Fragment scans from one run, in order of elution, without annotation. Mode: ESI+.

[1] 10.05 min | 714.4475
masses: [714.449, 710.491, 199.093, 463.258, 287.146, 711.494, 641.358, 278.219, 435.214, 464.252, 215.087, 347.168, 642.376, 711.158, 201.072, 610.862, 551.298, 375.195, 140.068, 213.114, 158.967, 177.116]
heights: [9999, 718, 476, 471, 443, 331, 297, 252, 241, 241, 213, 207, 191, 179, 174, 174, 168, 163, 157, 151, 146, 146]

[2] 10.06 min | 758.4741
masses: [758.475, 754.531, 685.372, 375.197, 188.069, 737.492, 755.428, 173.041, 464.260, 440.828, 277.961, 347.192, 489.943, 204.980, 227.134, 755.943, 611.485, 755.519, 313.273, 282.189, 435.225, 120.049]
heights: [9999, 653, 618, 352, 335, 309, 292, 283, 283, 275, 266, 266, 266, 258, 258, 249, 240, 240, 232, 223, 223, 215]

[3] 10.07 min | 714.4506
masses: [714.450, 711.501, 259.115, 215.079, 694.471, 199.100, 435.222, 710.493, 303.139, 376.211, 155.070, 479.263, 712.409, 213.114, 234.188, 332.178, 464.256, 547.160, 642.378, 463.242, 710.397, 184.106]
heights: [9999, 620, 460, 403, 396, 320, 300, 294, 256, 249, 243, 243, 211, 198, 198, 179, 166, 166, 166, 160, 160, 153]

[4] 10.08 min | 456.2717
masses: [456.273, 389.213, 159.058, 389.722, 405.256, 277.214, 262.077, 269.044, 234.195, 141.047, 298.167, 232.128, 357.205, 453.785, 163.116, 188.106, 439.072, 116.066, 270.074, 280.089, 291.216, 348.174]
heights: [9999, 1708, 1352, 1282, 1282, 1246, 1139, 1067, 997, 925, 925, 890, 890, 818, 783, 783, 783, 747, 712, 712, 712, 712]

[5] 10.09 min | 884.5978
masses: [884.599, 89.055, 233.188, 133.083, 299.200, 277.216, 869.582, 177.142, 433.152, 169.043, 177.112, 845.592, 219.119, 331.214, 121.061, 185.117, 647.412, 715.409, 868.680, 101.084, 148.074, 221.137]
heights: [9999, 3806, 3257, 1101, 826, 711, 711, 688, 688, 665, 596, 550, 528, 528, 504, 504, 504, 504, 504, 482, 482, 482]

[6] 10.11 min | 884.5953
masses: [884.593, 89.055, 233.189, 867.578, 277.213, 133.081, 121.063, 217.167, 150.067, 301.214, 331.180, 162.100, 235.194, 685.507, 112.015, 159.039, 259.207, 263.152, 303.227, 713.446, 189.121, 213.021]
heights: [9999, 2488, 1898, 1706, 1531, 1307, 877, 702, 669, 638, 638, 542, 478, 478, 431, 431, 431, 431, 431, 431, 415, 415]

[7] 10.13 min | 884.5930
masses: [884.589, 277.218, 233.193, 867.558, 89.057, 149.094, 301.209, 133.084, 243.156, 277.185, 79.050, 237.136, 481.284, 231.079, 259.217, 159.122, 265.013, 441.276, 869.881, 573.336, 137.090, 815.464]
heights: [9999, 1688, 1623, 1573, 1049, 770, 688, 623, 590, 590, 541, 541, 541, 492, 492, 475, 475, 475, 459, 442, 410, 410]

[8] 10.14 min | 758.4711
masses: [758.476, 754.528, 287.144, 523.279, 507.280, 435.214, 331.176, 391.210, 755.549, 685.376, 234.199, 524.285, 755.497, 315.174, 479.228, 271.149, 170.096, 260.205, 243.122, 420.237, 714.323, 157.071]
heights: [9999, 472, 465, 430, 395, 381, 338, 331, 324, 310, 303, 275, 275, 261, 261, 240, 233, 233, 219, 219, 219, 211]

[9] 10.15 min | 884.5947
masses: [884.595, 233.188, 89.055, 868.568, 867.558, 867.606, 133.077, 177.117, 277.214, 331.212, 617.343, 87.038, 552.174, 598.897, 200.100, 714.447, 757.471, 627.838, 876.549, 234.188, 626.947, 868.503]
heights: [9999, 1691, 1001, 779, 634, 634, 489, 489, 489, 400, 400, 367, 367, 334, 300, 300, 300, 289, 289, 278, 278, 278]

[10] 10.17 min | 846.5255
masses: [846.529, 842.583, 843.568, 133.085, 807.993, 331.169, 372.734, 568.261, 843.533, 612.722, 825.559, 331.198, 267.176, 336.145, 227.014, 320.142, 190.019, 208.917, 261.155, 347.170, 522.886, 751.005]
heights: [9999, 1447, 1175, 1158, 814, 796, 741, 669, 615, 579, 542, 524, 506, 506, 488, 488, 470, 470, 470, 470, 470, 470]

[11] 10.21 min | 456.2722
masses: [456.266, 375.197, 209.058, 87.040, 117.016, 453.743, 80.943, 165.095, 209.122, 183.043, 421.337, 451.224, 93.054, 166.089, 407.235, 121.058, 277.222, 143.060, 304.196, 454.299, 145.029, 437.226]
heights: [9999, 1520, 1479, 1319, 1280, 1120, 1040, 1040, 1040, 1000, 960, 960, 920, 880, 880, 840, 800, 760, 760, 760, 720, 720]

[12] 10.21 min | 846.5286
masses: [846.525, 842.592, 843.616, 825.551, 257.129, 773.423, 844.603, 306.128, 262.106, 449.763, 806.423, 789.544, 275.227, 476.209, 767.874, 166.938, 177.080, 370.165, 617.197, 649.412, 733.378, 149.082]
heights: [9999, 2162, 1424, 1272, 1094, 839, 814, 789, 763, 763, 763, 687, 662, 662, 662, 636, 636, 636, 636, 636, 636, 611]

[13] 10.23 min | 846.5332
masses: [846.527, 842.578, 843.575, 233.190, 549.252, 382.183, 403.027, 464.260, 359.215, 563.995, 611.311, 271.148, 479.271, 603.876, 696.125, 707.184, 216.099, 293.126, 337.288, 843.663, 89.058, 773.448]
heights: [9999, 2384, 1789, 974, 715, 676, 676, 676, 596, 596, 596, 576, 576, 576, 576, 557, 537, 537, 537, 537, 517, 517]

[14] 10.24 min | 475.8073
masses: [166.089, 89.054, 133.080, 177.114, 473.332, 459.282, 464.813, 188.104, 234.194, 282.206, 305.162, 408.202, 122.050, 409.264, 175.092, 364.163, 459.256, 233.195, 467.801, 81.065, 236.155, 150.071]
heights: [9999, 9101, 8876, 7079, 6406, 5844, 5170, 5058, 4606, 3933, 3933, 3933, 3820, 3820, 3708, 3484, 3484, 3371, 3371, 3259, 3259, 3034]

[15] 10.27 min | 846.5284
masses: [846.529, 842.578, 419.232, 233.187, 596.224, 808.014, 616.918, 88.047, 652.846, 249.206, 218.064, 714.462, 234.193, 79.049, 259.122, 265.850, 844.539, 495.849, 315.114, 525.283, 369.207, 434.317]
heights: [9999, 2941, 1137, 843, 804, 804, 706, 686, 686, 667, 628, 608, 588, 568, 568, 568, 568, 549, 529, 529, 510, 510]

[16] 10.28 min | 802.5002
masses: [802.501, 799.554, 798.537, 287.142, 271.152, 523.287, 551.306, 800.016, 240.144, 233.195, 303.145, 391.209, 480.245, 199.097, 369.226, 435.214, 223.145, 458.816, 706.372, 127.035, 472.259, 800.562]
heights: [9999, 1197, 893, 528, 426, 416, 416, 396, 355, 345, 345, 345, 325, 314, 304, 294, 284, 264, 264, 254, 254, 254]

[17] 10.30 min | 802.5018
masses: [802.504, 798.543, 463.240, 332.184, 287.147, 234.197, 375.210, 797.521, 782.531, 800.073, 199.091, 729.386, 551.282, 121.103, 393.048, 87.039, 150.057, 714.460, 799.388, 799.548, 131.068, 142.057]
heights: [9999, 1998, 852, 548, 536, 500, 487, 487, 475, 475, 463, 463, 451, 439, 390, 378, 341, 341, 341, 341, 329, 329]

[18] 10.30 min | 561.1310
masses: [559.132, 561.132, 559.385]
heights: [9999, 2329, 419]

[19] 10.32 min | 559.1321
masses: [559.132, 373.101, 357.067, 223.063, 225.056, 301.059, 374.103, 287.006, 355.069, 371.106, 227.037, 372.102, 299.065, 300.064, 224.065, 356.071, 298.081, 285.016, 226.041, 375.091, 286.008, 358.065]
heights: [9999, 2306, 1465, 1219, 1198, 961, 744, 671, 668, 641, 639, 639, 597, 519, 515, 509, 423, 374, 370, 328, 322, 315]

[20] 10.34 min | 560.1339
masses: [560.131, 374.101, 133.083, 447.259, 373.100, 357.075, 233.188, 299.066, 372.098, 226.067, 298.083, 177.119, 277.222, 225.068, 355.070, 121.062, 224.069, 226.038, 321.242, 358.066, 359.072, 265.227]
heights: [9999, 2098, 1634, 1040, 985, 697, 669, 566, 557, 548, 520, 501, 501, 492, 473, 464, 464, 446, 436, 436, 418, 390]

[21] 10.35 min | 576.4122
masses: [576.415, 559.386, 233.190, 560.389, 277.218, 133.083, 89.056, 121.061, 234.194, 447.257, 561.392, 165.091, 177.113, 448.264, 209.116, 471.336, 93.065, 134.085, 131.065, 167.111]
heights: [9999, 4812, 1793, 1525, 1492, 1404, 1210, 751, 685, 597, 472, 459, 305, 200, 197, 187, 170, 157, 148, 148]

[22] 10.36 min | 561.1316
masses: [559.133, 561.130, 559.384, 233.189, 277.215, 89.055, 133.084, 177.109, 552.877, 165.090, 149.093, 447.271, 135.078, 265.159, 559.343, 225.044, 188.104, 209.123, 499.299, 390.163, 555.333, 351.332]
heights: [9999, 4604, 2378, 1930, 1460, 1354, 1034, 799, 799, 671, 640, 629, 554, 469, 426, 416, 384, 384, 384, 363, 352, 341]

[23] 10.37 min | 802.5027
masses: [802.504, 798.551, 271.148, 479.241, 133.093, 233.188, 729.426, 315.187, 464.250, 463.280, 595.330, 799.495, 555.540, 744.399, 799.589, 307.286, 392.200, 781.513, 221.140, 524.267, 134.088, 188.052]
heights: [9999, 1343, 539, 498, 448, 440, 365, 348, 332, 265, 257, 257, 249, 249, 249, 232, 232, 232, 224, 224, 216, 216]

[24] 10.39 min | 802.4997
masses: [802.502, 567.298, 243.126, 798.546, 419.231, 551.305, 232.091, 375.195, 215.097, 799.556, 140.066, 758.378, 184.884, 464.230, 199.100, 244.929, 287.150, 305.129, 271.156, 135.082, 696.806, 731.363]
heights: [9999, 929, 874, 874, 721, 694, 680, 610, 569, 555, 541, 485, 472, 472, 458, 444, 430, 416, 402, 388, 361, 361]

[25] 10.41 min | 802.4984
masses: [802.500, 798.549, 799.534, 271.156, 551.299, 729.412, 216.092, 156.072, 480.244, 233.195, 635.997, 87.030, 157.045, 567.295, 311.273, 781.512, 799.200, 217.158, 375.201, 187.055, 262.100, 347.180]
heights: [9999, 845, 613, 307, 307, 307, 284, 277, 262, 254, 247, 239, 224, 224, 217, 217, 217, 202, 202, 195, 195, 195]

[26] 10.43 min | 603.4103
masses: [603.418, 133.082, 277.216, 89.058, 491.283, 559.374, 221.141, 460.236, 233.190, 534.265, 177.112, 459.221, 596.915, 404.246, 536.273, 492.296, 304.236, 475.826, 121.060, 541.372, 585.719, 115.069]
heights: [9999, 8246, 6713, 6640, 5400, 4379, 4160, 4013, 3650, 3576, 3357, 2920, 2773, 2481, 2481, 2408, 2335, 2335, 2190, 2116, 2116, 1970]

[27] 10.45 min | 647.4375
masses: [647.445, 277.219, 321.247, 131.071, 535.301, 121.061, 107.043, 89.054, 239.150, 177.114, 233.199, 133.082, 177.091, 643.375, 327.198, 149.093, 645.583, 257.244, 604.071, 90.058, 133.067, 536.352]
heights: [9999, 5800, 5268, 4865, 4133, 3532, 3466, 3332, 3066, 3000, 2734, 2400, 2333, 2267, 1999, 1933, 1866, 1800, 1800, 1733, 1733, 1733]

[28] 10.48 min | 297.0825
masses: [283.031, 266.998, 281.051, 225.043, 248.992, 265.025, 267.998, 284.033, 223.026, 282.049, 226.039, 97.098, 282.019, 143.996, 258.952, 209.013, 241.025, 207.032, 261.106, 263.914, 268.988, 269.017]
heights: [9999, 7909, 3879, 3469, 2649, 2351, 2276, 1791, 1754, 1680, 1380, 1157, 1119, 895, 895, 858, 858, 821, 821, 821, 821, 821]

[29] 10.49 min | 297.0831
masses: [266.995, 283.031, 281.054, 225.044, 297.080, 268.996, 268.003, 282.054, 227.018, 226.041, 285.018, 270.918, 283.189, 284.035, 265.019, 166.957, 189.020, 284.756, 158.957, 268.944, 295.089, 191.028]
heights: [9999, 9584, 4792, 4516, 3276, 1689, 1655, 1517, 1413, 1241, 1172, 1138, 1138, 1138, 1103, 1069, 965, 931, 897, 897, 897, 862]

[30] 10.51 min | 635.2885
masses: [635.284, 575.271, 607.285, 419.217, 175.135, 417.163, 418.173, 445.202, 475.211, 474.237, 487.215, 576.243, 447.209, 251.916, 431.197, 491.222, 117.087, 459.221, 579.321, 404.200, 534.258, 446.252]
heights: [9999, 2868, 839, 816, 793, 657, 612, 578, 567, 533, 521, 521, 510, 499, 488, 476, 465, 465, 442, 431, 431, 420]

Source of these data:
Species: Citrus sinensis
Instrument: maXis 4G
Sample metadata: material: leaf; extract: ethanol (100%)
Title: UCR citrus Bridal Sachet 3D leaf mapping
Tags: citrus, orange, HLB, greening, leaf
Repository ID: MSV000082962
